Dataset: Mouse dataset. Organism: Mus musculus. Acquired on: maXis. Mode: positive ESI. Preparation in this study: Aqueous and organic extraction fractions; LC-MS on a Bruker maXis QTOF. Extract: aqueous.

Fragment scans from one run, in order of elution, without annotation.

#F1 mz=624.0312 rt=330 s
# Vs [70-100%]
622.029
# M [10-30%]
540.006
# W [0-10%]
331.954 393.970 413.977 415.973 455.985 475.994 477.989 541.006 558.017 624.032

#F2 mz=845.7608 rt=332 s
# Vs [70-100%]
129.103 260.105
# S [30-70%]
136.074 187.144 215.139
# M [10-30%]
110.069 120.079 137.079 143.119 149.073 201.122 226.114 244.095 261.113 285.154 300.123 342.213 344.186 373.189 678.697 733.459 796.975

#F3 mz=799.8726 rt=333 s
# Vs [70-100%]
120.080 129.099 159.090
# S [30-70%]
104.052 110.068 136.075 186.126 196.118 197.129 223.104 235.111 239.114 249.126 263.105 298.172 315.167 557.284 645.323 658.329 715.334 733.349 799.878

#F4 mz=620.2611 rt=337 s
# Vs [70-100%]
540.005
# S [30-70%]
477.989 558.016
# M [10-30%]
331.952 351.960 393.971 413.977 415.971 455.986 475.993 541.006
# W [0-10%]
129.102 269.936 289.943 291.937 311.946 333.948 352.945 353.953 373.964 457.983 478.984

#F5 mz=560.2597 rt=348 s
# Vs [70-100%]
560.261
# M [10-30%]
337.250 506.232 524.236 554.241 558.235
# W [0-10%]
296.246 319.246 320.252 462.269 488.218 504.215 507.230 516.188 518.218 523.235 525.246 536.236 537.238 555.245 556.250 557.236

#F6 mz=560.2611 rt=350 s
# Vs [70-100%]
560.260
# M [10-30%]
337.250 506.228 524.244 554.244 558.238
# W [0-10%]
209.134 317.230 319.242 338.256 488.217 504.220 507.237 514.157 522.226 525.247 534.211 536.240 537.229 539.259 555.253 557.244

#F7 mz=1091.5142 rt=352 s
# Vs [70-100%]
462.267 1091.524
# S [30-70%]
554.240 560.261
# M [10-30%]
104.056 120.082 129.100 146.062 174.054 175.060 288.102 319.242 338.255 407.162 463.276 484.253 555.235 805.430 825.010 890.503 997.564 1088.501

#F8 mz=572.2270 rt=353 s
# Vs [70-100%]
554.241
# S [30-70%]
516.184 517.191 534.190
# M [10-30%]
436.123 500.191 519.198 535.198 536.231 537.194 552.201 555.238 556.243 570.220 572.235
# W [0-10%]
123.119 304.064 315.115 395.175 407.168 524.245 536.198

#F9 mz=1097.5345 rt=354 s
# Vs [70-100%]
560.268 1097.533
# S [30-70%]
146.064 288.096 337.259 435.171 462.264 554.236 555.260 1048.552
# M [10-30%]
110.068 129.103 169.097 216.101 234.123 260.139 561.282 626.288 824.491 824.984 825.442 890.029

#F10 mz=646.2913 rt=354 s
# Vs [70-100%]
554.244
# S [30-70%]
555.247
# M [10-30%]
556.240 644.008
# W [0-10%]
130.110 136.076 257.189 312.133 338.252 482.576 484.204 503.263 536.219 548.770 549.199 555.148 560.262 563.266 570.535 572.255 573.254 598.639

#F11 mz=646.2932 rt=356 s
# Vs [70-100%]
554.247
# M [10-30%]
555.249 644.012
# W [0-10%]
120.083 130.112 159.079 159.108 175.089 208.114 342.141 431.104 443.540 525.994 536.229 537.268 556.243 558.222 560.255 561.250 572.255 584.664 612.184

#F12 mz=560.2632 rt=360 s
# Vs [70-100%]
560.260
# S [30-70%]
120.081 337.253 558.227
# M [10-30%]
110.068 121.089 162.918 167.013 232.969 251.148 318.143 341.227 356.140 410.437 422.972 450.234 455.694 459.368 482.725 504.208 524.240 533.240

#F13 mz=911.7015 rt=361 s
# Vs [70-100%]
120.079 129.103
# S [30-70%]
104.053 136.074 159.092 173.128 201.125 211.139 213.081 217.130 254.157 345.150 460.220 554.258 757.365 865.403
# M [10-30%]
103.052 157.098 203.066 212.099 269.124 439.234

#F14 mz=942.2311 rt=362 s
# Vs [70-100%]
120.080 129.102
# S [30-70%]
136.074 159.090 199.105 280.165
# M [10-30%]
157.097 173.127 181.096 186.123 187.068 212.106 242.150 243.135 247.142 258.104 263.104 300.121 348.146 357.165 370.206 828.416

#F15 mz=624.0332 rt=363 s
# Vs [70-100%]
622.029
# M [10-30%]
540.006
# W [0-10%]
331.953 393.969 413.979 415.973 475.995 477.988 558.016 624.034

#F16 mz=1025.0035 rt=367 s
# Vs [70-100%]
535.283
# S [30-70%]
136.073 212.108 295.142 437.220 700.363
# M [10-30%]
120.082 129.099 159.090 181.097 204.089 216.099 256.130 280.172 442.277 536.292 538.267 553.296 554.294 690.820 801.363 893.494

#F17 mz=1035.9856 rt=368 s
# Vs [70-100%]
1035.988
# S [30-70%]
120.081 129.103 136.075 187.138 233.097 295.144 399.145 399.185 413.260 523.855 570.247 571.318 622.031 685.313 734.687 792.964 1017.534
# M [10-30%]
151.089 219.143 235.110 482.266

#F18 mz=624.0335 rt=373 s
# Vs [70-100%]
622.029
# M [10-30%]
540.005
# W [0-10%]
393.970 413.976 455.986 475.991 477.987 541.008 558.015 624.028

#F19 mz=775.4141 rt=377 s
# Vs [70-100%]
129.101
# S [30-70%]
120.079 136.073 201.088 258.105
# M [10-30%]
101.068 110.072 121.085 130.062 155.079 155.120 198.128 201.124 232.134 233.162 240.097 240.129 244.090 244.126 245.076 253.171 397.194

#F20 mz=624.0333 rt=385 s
# Vs [70-100%]
622.028
# M [10-30%]
540.006
# W [0-10%]
393.970 455.988 475.991 477.990 558.014 624.031

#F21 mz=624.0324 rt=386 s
# Vs [70-100%]
622.029
# M [10-30%]
540.006
# W [0-10%]
331.955 393.972 413.976 415.972 455.986 475.993 477.988 541.008 558.015 624.030

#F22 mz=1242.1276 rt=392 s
# Vs [70-100%]
120.079
# S [30-70%]
136.076
# M [10-30%]
110.070 130.104 201.122 211.141 217.078 235.106 266.157 476.242 481.232 503.235 583.331 593.328 652.841 662.600 687.620 694.370 776.352 855.444 1076.044 1173.084

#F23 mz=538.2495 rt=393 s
# Vs [70-100%]
538.253
# M [10-30%]
229.115 258.090 276.087 291.885 307.376 352.741 360.089 366.677 400.191 451.911 459.887 467.692 487.138 502.231 503.246 513.322 514.288 520.238 522.268 535.627
# W [0-10%]
407.074

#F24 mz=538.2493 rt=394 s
# Vs [70-100%]
538.251
# M [10-30%]
502.224 520.233 521.237
# W [0-10%]
132.079 175.091 181.032 182.054 214.076 219.149 263.993 338.654 384.073 395.938 424.173 429.069 467.064 472.002 485.238 487.248 521.721 522.257

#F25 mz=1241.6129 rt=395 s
# Vs [70-100%]
120.079
# S [30-70%]
129.100 136.074 191.115 284.121 464.278 544.268 877.450
# M [10-30%]
138.054 207.114 231.116 240.129 340.279 375.202 388.174 398.208 512.257 550.306 655.339 676.820 800.679 888.107

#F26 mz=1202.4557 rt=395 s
# Vs [70-100%]
120.079
# S [30-70%]
136.075
# M [10-30%]
110.070 129.100 141.067 184.108 201.091 226.157 240.140 276.129 284.123 288.131 375.207 397.225 464.276 523.675 546.482 619.393 634.586 687.350 821.371 887.441

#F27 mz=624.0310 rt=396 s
# Vs [70-100%]
622.028
# M [10-30%]
540.006
# W [0-10%]
393.969 455.989 475.991 477.988 558.016 624.029

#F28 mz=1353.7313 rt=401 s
# Vs [70-100%]
120.080
# S [30-70%]
110.071 129.104 185.125 284.124 694.347 1304.992
# M [10-30%]
101.069 141.097 185.162 199.067 219.116 259.104 462.269 464.283 643.760 936.864 1296.945 1320.951 1332.913 1345.639 1346.090

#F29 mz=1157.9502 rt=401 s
# Vs [70-100%]
120.079 136.074
# S [30-70%]
103.053 129.101 159.088
# M [10-30%]
121.087 181.099 187.070 200.140 258.108 284.123 343.168 358.159 464.271 502.269 694.407 785.906 838.916 849.420 866.458 887.843 1095.852

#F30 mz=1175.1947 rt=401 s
# Vs [70-100%]
120.078
# S [30-70%]
110.070 129.099 201.088 216.092 465.282 527.257 550.089 689.847 694.601
# M [10-30%]
130.062 209.102 219.111 221.130 236.093 245.130 337.187 379.158 473.564 524.282 682.382 941.402

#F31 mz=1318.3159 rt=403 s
# Vs [70-100%]
120.079
# S [30-70%]
110.071 129.101 136.075
# M [10-30%]
115.088 155.080 159.094 188.106 235.105 258.105 348.124 394.257 455.236 512.583 527.258 527.459 528.228 687.614 979.038 1279.231 1300.101 1302.369

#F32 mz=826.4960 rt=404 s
# Vs [70-100%]
120.081 129.101 136.074
# S [30-70%]
110.070 143.115 159.092 169.097 173.128 212.104 226.116
# M [10-30%]
141.102 169.131 171.111 186.123 200.144 201.122 216.098 217.135 231.115 240.133 244.090 325.190

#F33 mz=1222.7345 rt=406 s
# Vs [70-100%]
120.078 129.099 136.076
# S [30-70%]
87.865 200.100 295.135 518.261 546.288 1082.237 1104.010
# M [10-30%]
110.071 143.079 155.114 185.128 191.119 216.100 244.127 444.261 665.849 769.456 806.945 1212.291

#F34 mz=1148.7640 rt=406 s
# Vs [70-100%]
120.078
# S [30-70%]
159.087 200.136
# M [10-30%]
110.067 129.102 155.115 157.098 169.097 169.129 183.111 191.114 227.098 231.092 247.109 276.138 282.167 341.147 636.280 694.102 747.401 776.440 845.435

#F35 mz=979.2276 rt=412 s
# Vs [70-100%]
120.080 129.100 136.074
# S [30-70%]
101.066 102.054 110.070 159.089 173.055 183.147 201.127 226.089 229.118 244.092 254.148 269.144 549.296 785.392 789.336 834.229 881.452 939.465 963.995

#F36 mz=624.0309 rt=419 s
# Vs [70-100%]
622.029
# M [10-30%]
540.004
# W [0-10%]
331.954 393.970 455.987 475.992 477.986 541.009 558.014 624.032

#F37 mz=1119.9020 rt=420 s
# Vs [70-100%]
244.093
# S [30-70%]
227.100 229.083 246.108 357.139
# M [10-30%]
120.079 129.102 133.059 172.072 187.145 199.108 201.086 201.120 215.134 226.082 235.108 245.097 319.198 326.136 470.223 571.273 709.331

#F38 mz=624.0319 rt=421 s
# Vs [70-100%]
622.029
# M [10-30%]
540.005
# W [0-10%]
393.970 413.975 455.986 475.990 477.989 558.013 624.032

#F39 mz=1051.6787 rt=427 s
# Vs [70-100%]
244.092
# S [30-70%]
120.080 136.075
# M [10-30%]
129.102 133.059 169.094 183.075 197.129 205.091 209.087 216.098 226.082 227.100 229.081 259.102 312.123 326.166 343.210 357.141 406.206 441.163 471.220

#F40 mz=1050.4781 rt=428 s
# Vs [70-100%]
244.093 357.138
# S [30-70%]
110.071 120.078 129.100 133.060 136.075 173.096 187.141 201.122 215.100 216.094 226.083 229.083 243.139 470.222
# M [10-30%]
121.085 235.107 360.152 399.196 622.047 958.457

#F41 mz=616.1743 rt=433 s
# Vs [70-100%]
616.173
# S [30-70%]
557.164
# M [10-30%]
558.158
# W [0-10%]
260.962 270.131 274.340 284.194 317.195 361.031 382.176 423.927 433.040 443.162 476.492 491.801 499.137 555.164 559.176 590.288 601.158 602.018 614.166

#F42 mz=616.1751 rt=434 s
# Vs [70-100%]
616.175
# S [30-70%]
557.164
# M [10-30%]
558.171
# W [0-10%]
225.009 312.995 340.150 358.977 373.160 374.943 378.799 389.400 393.913 408.962 421.877 455.982 471.034 479.307 513.016 555.172 559.055 559.162 614.180

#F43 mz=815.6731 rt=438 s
# Vs [70-100%]
120.080 129.101 136.074 159.094
# S [30-70%]
101.069 110.070 130.065 131.077 143.117 157.096 183.151 201.124 203.110 215.135 231.098 244.122 313.168 702.935 722.950
# M [10-30%]
155.083 185.167 212.102

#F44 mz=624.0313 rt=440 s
# Vs [70-100%]
622.028
# M [10-30%]
540.003
# W [0-10%]
393.969 413.976 415.970 455.987 475.993 477.987 541.006 558.011 624.032

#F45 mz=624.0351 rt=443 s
# Vs [70-100%]
622.028
# M [10-30%]
540.004
# W [0-10%]
393.970 413.973 415.975 455.987 475.991 477.989 558.017 624.035

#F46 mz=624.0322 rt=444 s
# Vs [70-100%]
622.029
# M [10-30%]
540.005
# W [0-10%]
393.970 415.973 455.989 475.991 477.989 558.014 624.031

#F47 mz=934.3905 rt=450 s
# Vs [70-100%]
129.099 136.076
# S [30-70%]
110.071 120.078 173.125 213.083 217.095 258.107 622.026 726.381
# M [10-30%]
159.091 175.113 185.090 195.089 201.122 284.154 374.217 481.214 485.549 529.260 704.290 823.618

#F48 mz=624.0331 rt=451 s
# Vs [70-100%]
622.029
# M [10-30%]
540.004
# W [0-10%]
393.970 413.977 455.986 475.993 477.989 558.018 624.035

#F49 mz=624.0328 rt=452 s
# Vs [70-100%]
622.029
# M [10-30%]
540.005
# W [0-10%]
331.950 393.970 475.994 477.990 558.011 624.032

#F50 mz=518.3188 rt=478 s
# Vs [70-100%]
184.072
# M [10-30%]
104.107 124.995 185.079 188.955 193.994 218.078 221.032 280.163 291.947 332.867 341.827 345.390 350.946 381.045 397.866 420.807 430.164 437.254 450.314 491.775 498.324

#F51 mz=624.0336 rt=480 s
# Vs [70-100%]
622.028
# M [10-30%]
540.005
# W [0-10%]
331.953 393.970 415.973 455.988 475.993 477.990 541.012 558.016 624.030

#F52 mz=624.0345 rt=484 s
# Vs [70-100%]
622.029
# M [10-30%]
540.005
# W [0-10%]
331.952 393.970 413.976 455.986 475.993 477.989 558.017 624.031

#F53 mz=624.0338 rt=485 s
# Vs [70-100%]
622.029
# M [10-30%]
540.006
# W [0-10%]
393.971 413.974 415.971 455.987 475.994 477.986 558.018 624.034

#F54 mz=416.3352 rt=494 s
# Vs [70-100%]
416.337
# S [30-70%]
144.101
# M [10-30%]
145.048 339.250
# W [0-10%]
97.972 111.081 145.109 192.961 194.929 204.116 243.001 243.201 250.004 250.981 252.999 257.141 295.101 342.360 344.946 354.219 373.249 414.243

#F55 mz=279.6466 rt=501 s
# Vs [70-100%]
184.073
# S [30-70%]
124.999 162.946
# M [10-30%]
98.984 104.106 110.974 112.989 118.918 136.930 154.942 166.063 180.956 181.027 192.956 198.966 240.099
# W [0-10%]
135.923 163.951 172.953 185.077 210.965 241.101

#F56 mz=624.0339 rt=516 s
# Vs [70-100%]
622.028
# M [10-30%]
540.004
# W [0-10%]
393.968 455.986 475.992 477.989 558.016 624.034

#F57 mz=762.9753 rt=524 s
# Vs [70-100%]
104.106 459.247
# S [30-70%]
184.072 515.309 518.321
# M [10-30%]
110.072 129.099 313.276 478.318 496.337 515.815 519.323 762.966
# W [0-10%]
139.062 221.071 460.253 473.200 515.620 515.877 520.305 599.194 616.653

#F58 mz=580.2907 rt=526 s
# Vs [70-100%]
104.106
# S [30-70%]
162.944 449.185 534.289
# M [10-30%]
112.991 155.013 180.957 184.075 192.960 195.005 228.972 236.985 240.104 258.041 313.207 437.190 467.193 478.262 478.329 482.753 483.254 580.296

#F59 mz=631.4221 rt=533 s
# Vs [70-100%]
317.178 335.189
# S [30-70%]
353.198
# M [10-30%]
318.182 336.190
# W [0-10%]
281.096 313.781 319.172 337.195 354.206 357.185 430.741 435.221 439.191 439.884 441.020 444.202 516.208 549.021 553.442 591.210 613.425

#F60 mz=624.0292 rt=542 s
# Vs [70-100%]
622.029
# M [10-30%]
540.004
# W [0-10%]
353.955 393.971 455.987 475.991 477.987 541.007 558.015 624.028

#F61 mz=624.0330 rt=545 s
# Vs [70-100%]
622.028
# M [10-30%]
540.006
# W [0-10%]
393.971 413.976 415.975 455.986 475.993 477.989 541.008 558.017 624.037

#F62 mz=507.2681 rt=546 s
# Vs [70-100%]
184.072
# S [30-70%]
104.106
# M [10-30%]
176.995 313.275 507.266
# W [0-10%]
95.087 124.999 182.962 185.075 195.004 262.905 287.020 301.878 310.307 334.306 365.304 366.309 409.316 417.889 428.513 439.287 492.337

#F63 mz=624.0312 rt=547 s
# Vs [70-100%]
622.028
# M [10-30%]
540.004
# W [0-10%]
393.970 413.980 455.985 475.990 477.990 558.016 624.035
